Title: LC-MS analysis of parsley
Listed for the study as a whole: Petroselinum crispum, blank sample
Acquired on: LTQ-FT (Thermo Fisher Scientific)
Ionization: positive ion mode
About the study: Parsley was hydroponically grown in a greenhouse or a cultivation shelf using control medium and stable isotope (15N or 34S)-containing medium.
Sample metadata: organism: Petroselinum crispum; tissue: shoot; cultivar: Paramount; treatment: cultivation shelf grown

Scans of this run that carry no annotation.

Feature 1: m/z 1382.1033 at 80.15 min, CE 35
strong (>30%): 1287.540 1329.767 1362.003

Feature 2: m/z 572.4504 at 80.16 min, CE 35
strong (>30%): 215.139 283.257 287.111
medium (5-30%): 203.097 554.587

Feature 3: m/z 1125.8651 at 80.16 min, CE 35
strong (>30%): 660.570 863.659 972.654 1005.956 1007.450 1012.282 1089.553 1103.398 1108.243 1110.431
medium (5-30%): 723.447 788.521 798.478 809.452 815.649 857.624 895.495 947.053 952.464 963.568 996.679 1093.899

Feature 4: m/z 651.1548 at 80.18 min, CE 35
strong (>30%): 271.086 519.235
weak (<5%): 433.237 632.426 633.357

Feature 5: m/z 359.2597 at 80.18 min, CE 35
strong (>30%): 340.390 341.304
medium (5-30%): 251.212 323.363

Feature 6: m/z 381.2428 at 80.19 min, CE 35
strong (>30%): 363.190
medium (5-30%): 171.004

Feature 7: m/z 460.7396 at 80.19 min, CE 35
strong (>30%): 442.164 443.277
medium (5-30%): 207.111 208.990 233.042 325.216 331.006 335.254 356.303 369.247 387.399 396.929 400.445 401.248 417.315 419.291 420.131 424.409 425.311 426.311 446.420 451.732

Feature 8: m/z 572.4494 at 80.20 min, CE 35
strong (>30%): 215.070 283.247 287.194
medium (5-30%): 203.109
weak (<5%): 554.050

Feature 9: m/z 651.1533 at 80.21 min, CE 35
strong (>30%): 271.102 519.141
medium (5-30%): 433.228 565.209
weak (<5%): 475.172

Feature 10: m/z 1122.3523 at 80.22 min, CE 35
strong (>30%): 878.065 990.260
medium (5-30%): 472.165 556.190 666.851 678.377 713.803 766.110 778.097 779.139 890.131 975.081 979.539 991.171 1027.210 1104.090 1107.933
weak (<5%): 478.575 509.187 1078.105

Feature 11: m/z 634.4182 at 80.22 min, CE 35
strong (>30%): 588.616 589.290 603.516 616.729 617.461 618.391 627.290
medium (5-30%): 385.381 407.976 421.125 445.396 471.372 492.797 503.607 505.284 535.357 575.432 578.344 583.438 591.202 598.805 620.158

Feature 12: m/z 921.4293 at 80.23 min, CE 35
strong (>30%): 704.682 790.283 830.823 885.583 902.353 903.690
medium (5-30%): 301.240 489.346 637.477 689.216 701.651 738.297 764.546 787.974 822.387 839.761 842.893 859.043 859.772 865.186 875.636 901.179

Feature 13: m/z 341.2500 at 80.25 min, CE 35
strong (>30%): 325.289
weak (<5%): 307.374

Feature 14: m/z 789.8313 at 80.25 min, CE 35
strong (>30%): 771.503
medium (5-30%): 288.199 350.403 459.143 489.461 518.053 545.148 551.263 563.629 581.735 589.377 594.745 651.778 655.350 660.263 662.999 669.383 691.883 709.401 757.260 765.636 772.924

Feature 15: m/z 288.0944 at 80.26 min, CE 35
strong (>30%): 203.045
medium (5-30%): 202.229 204.026
weak (<5%): 201.007

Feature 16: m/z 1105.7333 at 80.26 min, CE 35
strong (>30%): 409.331 541.465 685.381 747.594 844.763 935.078 973.346 976.458 1047.611 1061.705 1063.378 1069.846 1086.925 1087.801 1088.435
medium (5-30%): 434.170 713.834 754.599 786.483 808.958 997.057 1019.417

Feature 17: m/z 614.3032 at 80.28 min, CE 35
strong (>30%): 569.084 595.435 596.422
medium (5-30%): 209.034 256.859 287.107 367.329 397.170 406.124 413.108 422.183 423.319 431.511 448.413 514.941 535.694 539.659 553.577 568.049 570.171 581.513 582.895

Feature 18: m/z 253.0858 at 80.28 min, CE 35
strong (>30%): 150.993 235.160
medium (5-30%): 151.975 169.066 179.072 185.207 193.121 195.048 197.155 206.968 211.138 217.199 224.201 225.182 234.164 238.060
weak (<5%): 105.046 128.968 147.110

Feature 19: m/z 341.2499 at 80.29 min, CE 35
strong (>30%): 325.282
weak (<5%): 307.297

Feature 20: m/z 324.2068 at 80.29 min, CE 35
strong (>30%): 268.219

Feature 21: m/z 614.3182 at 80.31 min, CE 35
strong (>30%): 560.995 595.387 596.414
medium (5-30%): 381.344 407.080 420.430 441.316 467.338 517.321 518.362 555.477 568.276 569.857 577.326 578.565 581.701 582.518 584.997 590.570 591.921 597.431 604.628

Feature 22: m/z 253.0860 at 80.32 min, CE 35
strong (>30%): 151.021 235.210
medium (5-30%): 129.031 152.040 161.082 167.128 169.086 197.052 212.016 217.083 225.119 238.006
weak (<5%): 104.897 181.999 193.244 207.015 223.899

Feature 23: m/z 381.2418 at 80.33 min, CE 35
strong (>30%): 363.361
medium (5-30%): 171.124
weak (<5%): 321.182

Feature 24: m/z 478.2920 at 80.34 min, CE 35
strong (>30%): 337.302 460.230
weak (<5%): 263.277

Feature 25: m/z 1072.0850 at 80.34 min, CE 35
strong (>30%): 691.397 759.382 910.960 931.759 973.655 1000.192 1003.668 1053.556 1054.956 1061.833
medium (5-30%): 508.251 670.463 696.170 778.948 829.403 891.695 899.177 907.685 909.530 922.432 956.770 969.842

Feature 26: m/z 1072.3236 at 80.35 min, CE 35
strong (>30%): 409.377 780.395 852.240 908.574 1053.896
medium (5-30%): 399.267 694.878 716.524 770.009 778.267 787.980 839.474 873.511 901.557 909.202 929.897 938.655 965.805 967.592 970.383 1034.763 1057.686

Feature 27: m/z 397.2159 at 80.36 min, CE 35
strong (>30%): 379.183
medium (5-30%): 213.072 298.885 309.178 326.240 351.287 367.238 368.280
weak (<5%): 133.081 312.363 325.091 337.277

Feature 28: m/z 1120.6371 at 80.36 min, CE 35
strong (>30%): 841.646 926.473 939.654 973.718 986.712 990.184 1090.437 1101.490 1102.746
medium (5-30%): 368.325 469.228 701.456 740.053 878.175 920.254 956.553 958.927 981.850 988.232 1001.874 1007.373 1076.709

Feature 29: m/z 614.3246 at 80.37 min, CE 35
strong (>30%): 595.292 596.355
medium (5-30%): 219.243 331.236 333.132 351.392 426.780 428.465 455.302 500.474 509.464 540.482 553.773 555.617 567.536 568.141 571.447 577.704 578.495 582.378 583.445 589.295

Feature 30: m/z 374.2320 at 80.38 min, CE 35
strong (>30%): 356.399
medium (5-30%): 122.111 141.008 224.190 279.194 355.303
weak (<5%): 338.411
